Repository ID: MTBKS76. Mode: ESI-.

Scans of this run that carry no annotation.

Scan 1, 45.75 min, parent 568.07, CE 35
```
207.08  183
304.08  147
347.77  999
348.89  48
432.80  27
467.17  99
498.65  25
500.84  35
520.87  29
521.86  37
```

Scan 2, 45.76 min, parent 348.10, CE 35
```
206.96  989
208.01  113
290.92  251
291.95  28
304.05  999
305.01  188
```

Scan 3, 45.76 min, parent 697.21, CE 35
```
347.96  680
537.93  444
592.97  720
594.12  309
599.33  999
600.43  324
619.04  622
640.85  399
653.09  516
654.10  219
```

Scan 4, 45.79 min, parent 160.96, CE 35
```
85.14  19
96.92  15
112.93  18
114.93  37
115.84  53
124.97  364
126.12  49
127.02  30
160.99  999
```

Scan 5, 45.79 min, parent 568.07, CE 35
```
207.10  160
218.89  43
304.04  125
347.86  999
348.96  49
467.20  62
498.79  37
506.20  38
521.66  72
526.33  25
```

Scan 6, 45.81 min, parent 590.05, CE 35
```
207.02  672
304.11  999
448.89  920
449.81  151
521.46  158
522.29  249
522.92  726
531.96  514
532.99  153
542.93  137
```

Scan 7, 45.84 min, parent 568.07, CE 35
```
207.01  237
218.94  36
304.10  194
347.86  999
348.89  22
466.90  93
500.72  22
507.17  20
521.61  49
```

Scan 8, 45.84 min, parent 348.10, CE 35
```
207.01  975
208.02  103
290.85  257
291.82  30
292.87  55
303.98  999
305.00  185
```

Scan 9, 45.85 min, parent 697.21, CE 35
```
207.09  320
347.80  919
537.92  581
592.98  889
594.04  444
599.35  999
600.37  576
619.08  561
640.90  381
652.91  400
```

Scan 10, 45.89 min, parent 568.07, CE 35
```
206.97  152
218.85  30
304.11  169
347.79  999
348.54  32
467.16  53
498.61  53
500.49  29
508.84  33
521.82  98
```

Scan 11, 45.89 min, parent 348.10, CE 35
```
207.02  967
208.05  135
290.89  260
291.96  24
292.91  31
304.01  999
304.99  191
```

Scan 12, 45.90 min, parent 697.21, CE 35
```
347.75  629
537.95  491
593.05  999
593.95  380
599.44  596
600.33  303
601.32  259
618.98  480
640.72  298
653.08  660
```

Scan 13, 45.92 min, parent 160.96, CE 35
```
88.91  30
92.98  27
114.78  49
124.90  495
125.96  33
139.84  46
161.02  999
```

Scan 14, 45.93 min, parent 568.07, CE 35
```
206.99  228
218.90  49
304.14  135
347.79  999
467.22  94
484.63  36
500.15  52
521.93  25
522.80  25
525.32  35
```

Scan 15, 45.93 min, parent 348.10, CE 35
```
206.95  999
207.93  134
290.85  269
292.01  35
292.90  24
304.01  981
305.05  207
```

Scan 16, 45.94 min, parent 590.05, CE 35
```
206.97  545
304.11  590
448.78  999
449.67  131
497.78  117
520.26  119
522.65  621
531.91  758
532.91  155
544.74  97
```

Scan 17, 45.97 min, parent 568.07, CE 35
```
206.96  198
218.89  31
304.13  192
305.15  38
347.77  999
348.82  42
467.22  52
498.86  34
500.54  52
524.93  40
```

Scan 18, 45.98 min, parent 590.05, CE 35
```
207.08  647
304.10  692
305.06  112
448.88  999
450.03  103
522.78  547
531.95  600
533.02  186
543.19  105
544.60  212
```

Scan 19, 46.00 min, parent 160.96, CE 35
```
88.87  101
93.90  36
112.98  42
117.89  48
124.92  753
126.61  78
130.93  40
143.10  36
161.00  999
```

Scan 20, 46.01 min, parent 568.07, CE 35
```
207.01  217
218.88  59
304.14  179
347.90  999
348.92  53
467.30  49
521.05  35
521.92  34
522.78  27
525.13  56
```

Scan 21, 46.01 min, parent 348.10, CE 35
```
206.98  967
207.99  112
208.92  20
290.90  268
292.04  32
292.87  50
304.05  999
305.16  169
```

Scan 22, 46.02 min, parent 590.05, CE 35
```
207.11  710
303.97  818
448.87  999
522.13  128
522.80  598
531.96  610
532.84  156
542.10  171
543.68  117
570.32  117
```

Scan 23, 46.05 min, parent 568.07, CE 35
```
207.06  114
304.00  137
347.79  999
348.90  56
467.22  34
500.83  46
506.28  41
521.63  68
525.05  100
534.10  44
```

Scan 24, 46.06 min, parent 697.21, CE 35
```
347.94  999
537.97  330
541.08  171
593.02  600
594.10  263
599.47  631
618.83  257
649.64  206
650.73  169
653.17  243
```

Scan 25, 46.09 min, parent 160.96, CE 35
```
84.88  30
88.79  50
100.88  30
113.14  32
114.79  82
116.01  35
124.98  515
125.89  50
130.94  103
160.91  999
```

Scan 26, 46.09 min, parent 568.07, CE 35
```
207.05  210
218.97  42
304.08  197
347.92  999
349.03  28
498.48  28
521.48  78
522.63  29
525.13  133
534.08  40
```

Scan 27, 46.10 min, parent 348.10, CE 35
```
206.98  988
207.99  128
290.86  249
291.94  23
292.93  31
304.06  999
305.07  169
```

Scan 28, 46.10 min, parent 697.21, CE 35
```
347.88  999
538.02  563
593.22  525
599.27  440
619.05  494
628.58  263
640.65  619
649.17  414
653.05  464
654.04  489
```

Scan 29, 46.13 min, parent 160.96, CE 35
```
112.71  49
114.90  20
117.39  24
122.11  20
125.00  589
125.86  31
126.88  59
131.08  101
131.93  20
160.93  999
```

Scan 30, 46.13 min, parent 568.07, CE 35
```
206.95  194
218.94  67
303.96  165
347.83  999
348.88  59
500.52  43
520.91  61
521.65  41
525.16  229
534.13  103
```

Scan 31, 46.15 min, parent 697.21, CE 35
```
347.90  819
537.93  420
582.04  336
593.01  627
599.34  720
600.38  334
619.09  581
638.56  640
640.46  499
653.06  999
```

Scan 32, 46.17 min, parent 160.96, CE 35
```
82.05  41
84.98  44
92.99  88
124.92  379
126.08  44
131.88  82
133.12  36
142.08  25
160.98  999
```

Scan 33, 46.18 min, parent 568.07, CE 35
```
207.00  167
304.14  229
347.85  999
348.80  52
432.83  73
500.41  59
520.90  70
521.86  67
525.15  268
534.08  55
```

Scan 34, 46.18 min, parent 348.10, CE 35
```
206.94  992
207.93  124
290.87  263
291.93  30
292.98  27
304.05  999
305.04  164
```

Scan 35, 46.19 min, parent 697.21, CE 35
```
207.04  176
347.88  999
537.98  247
592.98  472
594.08  371
599.40  855
619.05  494
640.62  323
650.78  188
652.95  541
```

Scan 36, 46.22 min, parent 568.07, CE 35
```
206.97  138
218.78  45
303.96  275
347.79  999
348.90  52
500.77  49
510.93  46
521.06  56
521.88  92
525.14  367
```

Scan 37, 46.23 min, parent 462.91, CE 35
```
218.85  61
372.01  38
394.96  79
403.17  31
404.09  191
404.81  999
405.82  209
415.73  43
417.04  56
417.85  26
```

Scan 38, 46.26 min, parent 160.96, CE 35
```
89.14  35
100.89  33
115.96  38
116.88  25
125.00  388
125.92  18
131.11  52
143.08  56
161.01  999
```

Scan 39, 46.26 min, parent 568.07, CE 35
```
207.04  217
218.94  80
304.00  234
347.87  999
415.88  36
500.71  68
520.70  40
521.59  54
522.96  41
525.12  465
```

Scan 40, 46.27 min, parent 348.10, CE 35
```
206.92  999
208.01  128
290.82  290
291.86  21
292.94  35
304.02  934
305.03  168
306.08  20
```

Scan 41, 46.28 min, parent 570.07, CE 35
```
206.94  90
304.05  91
305.16  28
347.80  494
348.88  157
349.98  62
512.95  23
523.02  32
525.04  999
526.11  326
```

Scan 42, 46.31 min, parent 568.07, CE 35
```
206.94  194
304.07  120
305.23  36
347.78  999
348.70  33
484.49  32
498.46  22
499.81  38
520.79  36
525.10  472
```

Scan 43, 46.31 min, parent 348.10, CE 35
```
207.01  999
208.00  105
290.84  280
291.79  25
292.90  46
303.99  971
305.00  182
```

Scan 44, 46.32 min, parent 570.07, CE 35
```
207.02  120
304.18  113
305.03  44
347.86  693
348.95  148
349.95  49
502.72  41
524.07  70
525.13  999
526.22  296
```

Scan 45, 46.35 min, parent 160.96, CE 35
```
92.98  20
100.38  41
112.80  38
115.05  31
116.97  25
124.84  674
131.13  139
131.76  31
142.89  59
160.86  999
```

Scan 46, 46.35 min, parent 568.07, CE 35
```
207.07  227
208.04  23
218.97  38
304.13  155
347.90  999
432.60  23
499.79  33
500.80  28
520.84  32
525.11  266
```

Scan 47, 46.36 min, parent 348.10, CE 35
```
206.99  935
208.00  126
290.82  272
291.85  21
292.94  26
304.02  999
305.09  178
```

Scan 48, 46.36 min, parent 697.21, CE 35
```
206.96  343
347.78  990
582.01  272
593.11  519
594.02  270
599.30  999
600.46  395
618.99  587
638.71  301
653.01  751
```

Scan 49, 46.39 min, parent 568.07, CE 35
```
206.91  239
304.11  161
347.82  999
348.79  33
498.96  30
500.77  42
508.95  54
520.98  45
521.69  46
525.08  241
```

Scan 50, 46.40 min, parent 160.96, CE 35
```
89.11  70
116.23  38
116.98  19
118.96  24
124.81  249
125.84  19
130.95  32
143.06  15
160.94  999
```

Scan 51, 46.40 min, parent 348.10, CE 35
```
206.98  999
208.00  134
208.94  22
290.83  301
291.87  26
292.85  39
304.01  964
305.06  187
306.11  26
```

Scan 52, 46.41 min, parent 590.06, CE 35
```
206.92  592
304.08  815
448.92  891
462.91  114
520.83  188
522.00  159
522.92  999
531.87  552
532.91  157
542.93  121
```

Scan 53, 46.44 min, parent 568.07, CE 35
```
207.06  155
218.78  48
304.03  136
347.88  999
498.71  42
510.68  20
520.84  55
521.65  42
525.08  116
```

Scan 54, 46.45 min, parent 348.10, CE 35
```
207.02  999
208.09  117
290.88  262
304.03  918
304.99  186
```

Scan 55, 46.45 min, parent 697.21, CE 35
```
347.80  939
592.83  999
599.37  848
600.29  570
618.97  667
620.03  399
640.76  446
650.01  453
652.91  607
678.94  332
```

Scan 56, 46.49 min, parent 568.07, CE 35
```
207.01  191
218.79  32
304.01  156
347.87  999
500.70  32
520.81  34
521.88  39
522.66  43
525.33  56
531.08  30
```

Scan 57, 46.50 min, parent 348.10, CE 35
```
206.98  963
208.10  116
290.86  243
291.97  22
292.92  35
303.98  999
305.00  203
306.07  28
```

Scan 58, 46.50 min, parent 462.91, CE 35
```
160.96  28
206.78  22
218.97  70
220.97  36
403.78  177
404.83  999
405.91  144
415.91  31
```

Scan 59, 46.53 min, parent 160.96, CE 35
```
85.90  27
87.16  36
89.01  36
96.95  34
98.79  25
124.89  566
126.05  57
133.05  27
143.00  27
161.00  999
```

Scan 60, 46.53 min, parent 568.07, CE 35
```
207.08  180
218.93  39
304.04  142
347.89  999
348.92  30
432.80  42
498.57  29
500.39  41
509.00  42
521.76  31
```

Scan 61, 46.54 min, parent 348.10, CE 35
```
206.95  999
208.06  130
290.87  275
291.92  27
304.03  998
305.08  196
```

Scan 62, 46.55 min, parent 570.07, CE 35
```
207.04  293
208.00  45
304.12  112
347.81  999
348.81  364
349.81  75
409.22  56
502.70  59
522.26  47
524.94  110
```

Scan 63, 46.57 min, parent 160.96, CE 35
```
85.05  53
97.09  44
113.02  89
121.09  30
124.83  514
125.97  73
135.06  36
142.91  30
160.86  999
```

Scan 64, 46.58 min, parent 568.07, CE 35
```
206.98  201
218.97  67
304.03  198
347.83  999
348.48  25
498.47  24
506.94  24
521.76  24
522.61  25
548.83  41
```

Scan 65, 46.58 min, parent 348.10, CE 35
```
206.98  925
207.99  106
290.91  289
291.92  34
304.04  999
305.04  204
```

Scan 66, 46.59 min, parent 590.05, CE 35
```
207.01  695
304.04  999
305.09  283
448.93  858
450.08  122
522.78  869
531.92  934
532.89  293
542.00  174
567.68  128
```

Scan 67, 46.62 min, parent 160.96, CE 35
```
82.98  29
84.91  56
88.79  51
112.81  117
117.02  33
124.82  584
125.91  61
131.10  37
142.94  67
160.96  999
```

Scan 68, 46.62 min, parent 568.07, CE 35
```
206.91  237
219.06  37
304.00  159
347.84  999
348.80  35
432.80  37
498.78  35
500.79  49
508.93  40
521.15  84
```

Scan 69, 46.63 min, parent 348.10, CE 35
```
207.01  999
208.01  115
290.84  270
291.83  27
292.85  52
303.95  979
304.98  200
```

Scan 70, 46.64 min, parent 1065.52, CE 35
```
609.17  373
610.25  142
717.30  100
771.34  211
772.48  95
903.34  385
904.39  213
933.34  999
934.45  515
1047.20  183
```

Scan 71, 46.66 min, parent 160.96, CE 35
```
112.97  31
124.99  544
131.28  99
161.00  999
```

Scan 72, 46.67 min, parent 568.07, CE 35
```
207.05  162
218.89  28
304.03  162
347.81  999
348.92  36
508.81  24
521.11  31
521.91  31
522.73  26
551.45  27
```

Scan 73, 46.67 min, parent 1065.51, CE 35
```
609.34  302
610.34  101
717.29  130
771.31  312
772.50  91
903.27  543
904.30  289
933.33  999
934.37  508
1047.19  117
```

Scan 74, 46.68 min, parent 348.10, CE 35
```
206.98  999
207.95  134
290.80  301
291.83  27
292.79  47
304.02  958
305.03  208
```

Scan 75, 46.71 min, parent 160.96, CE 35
```
58.96  25
85.08  46
100.91  41
115.08  23
116.09  15
125.05  357
131.07  21
140.99  51
142.93  20
160.84  999
```

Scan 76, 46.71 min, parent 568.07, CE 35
```
207.07  314
218.90  48
304.07  141
347.90  999
349.03  38
366.13  30
500.87  31
510.88  53
520.81  46
521.75  50
```

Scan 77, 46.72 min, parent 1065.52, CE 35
```
609.23  335
771.36  181
903.24  445
904.43  205
915.29  73
933.36  999
934.33  522
1019.47  88
1047.38  132
1048.44  118
```

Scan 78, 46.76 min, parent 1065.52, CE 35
```
609.32  399
610.38  138
717.30  109
771.34  169
903.36  655
904.49  239
915.35  112
933.28  999
934.35  541
1047.25  117
```

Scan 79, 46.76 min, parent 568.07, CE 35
```
207.03  179
304.12  151
347.90  999
348.93  36
432.05  27
498.89  30
500.45  45
510.69  56
521.57  69
522.98  50
```

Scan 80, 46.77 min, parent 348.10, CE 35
```
206.98  984
208.00  133
290.87  291
292.00  22
293.00  29
304.03  999
305.04  201
```

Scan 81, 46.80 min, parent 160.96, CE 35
```
84.98  27
93.02  36
114.11  32
116.86  71
124.95  582
129.86  40
130.83  38
133.12  19
142.02  54
160.92  999
```

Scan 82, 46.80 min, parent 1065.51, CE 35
```
609.26  354
610.25  122
771.30  162
772.27  112
903.20  521
904.32  223
915.42  133
933.35  999
934.45  409
1047.23  194
```

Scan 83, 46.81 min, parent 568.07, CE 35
```
206.99  218
303.92  156
347.31  125
347.94  999
348.98  61
484.57  37
500.69  79
506.34  31
521.95  38
523.35  36
```

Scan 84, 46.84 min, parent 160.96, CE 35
```
115.85  75
116.96  106
117.85  60
124.98  444
129.07  34
130.95  111
160.99  999
```

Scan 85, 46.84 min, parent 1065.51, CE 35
```
609.23  420
610.25  99
771.35  202
772.41  108
903.24  503
904.34  195
915.46  126
933.26  999
934.35  553
1047.18  121
```

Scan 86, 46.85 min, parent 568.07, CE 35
```
207.00  210
304.08  124
324.75  34
347.83  999
349.06  42
498.76  40
499.69  29
500.61  39
511.11  32
521.73  63
```

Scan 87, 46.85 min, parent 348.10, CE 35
```
206.97  969
208.00  133
290.88  302
291.94  24
292.96  58
304.05  999
305.13  186
306.13  22
```

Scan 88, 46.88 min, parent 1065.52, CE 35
```
609.25  382
610.37  105
771.33  184
772.31  140
903.27  608
904.43  209
915.25  172
933.30  999
934.41  487
1047.33  170
```

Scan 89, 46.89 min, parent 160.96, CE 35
```
72.79  58
89.15  33
98.65  38
114.75  53
116.86  44
125.00  385
131.07  78
142.81  17
144.13  26
160.92  999
```

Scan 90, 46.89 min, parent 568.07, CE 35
```
206.99  228
218.85  42
304.10  201
347.84  999
348.63  35
498.80  67
499.60  34
500.58  45
521.84  27
522.75  43
```

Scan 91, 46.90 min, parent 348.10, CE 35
```
206.96  970
207.97  129
290.81  269
291.85  24
292.87  29
303.96  999
305.00  176
```

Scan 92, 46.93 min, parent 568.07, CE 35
```
207.02  224
218.97  45
304.12  165
347.88  999
348.85  58
498.79  38
500.57  38
508.49  28
521.46  40
522.85  50
```

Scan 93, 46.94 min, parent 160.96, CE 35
```
112.78  29
116.89  44
124.94  406
130.82  38
140.72  20
160.96  999
```

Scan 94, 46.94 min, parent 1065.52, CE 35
```
609.36  492
610.31  104
771.29  261
772.41  73
903.35  601
904.45  216
915.37  77
933.29  999
934.41  525
1047.33  137
```

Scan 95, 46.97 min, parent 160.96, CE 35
```
72.77  26
88.82  23
92.91  29
114.82  24
115.95  57
117.16  34
120.92  41
124.94  388
130.82  27
160.93  999
```

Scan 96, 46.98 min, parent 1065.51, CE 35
```
609.29  402
771.33  238
772.37  94
903.28  506
904.40  294
915.46  95
933.25  999
934.30  619
1047.37  187
1048.43  89
```

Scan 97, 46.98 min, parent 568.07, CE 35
```
207.06  159
218.96  27
304.14  187
347.86  999
348.77  21
500.16  25
500.90  52
521.16  47
521.90  27
551.11  24
```

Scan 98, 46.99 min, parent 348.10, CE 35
```
207.00  999
207.99  124
290.84  266
291.86  35
292.82  29
303.98  971
305.00  188
```

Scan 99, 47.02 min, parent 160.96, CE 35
```
89.04  46
117.11  49
124.96  925
125.76  28
142.93  30
160.90  999
```

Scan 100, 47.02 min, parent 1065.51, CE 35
```
609.23  276
771.30  204
772.37  66
903.30  563
904.45  232
915.36  124
933.35  999
934.42  470
1047.31  137
1048.39  71
```
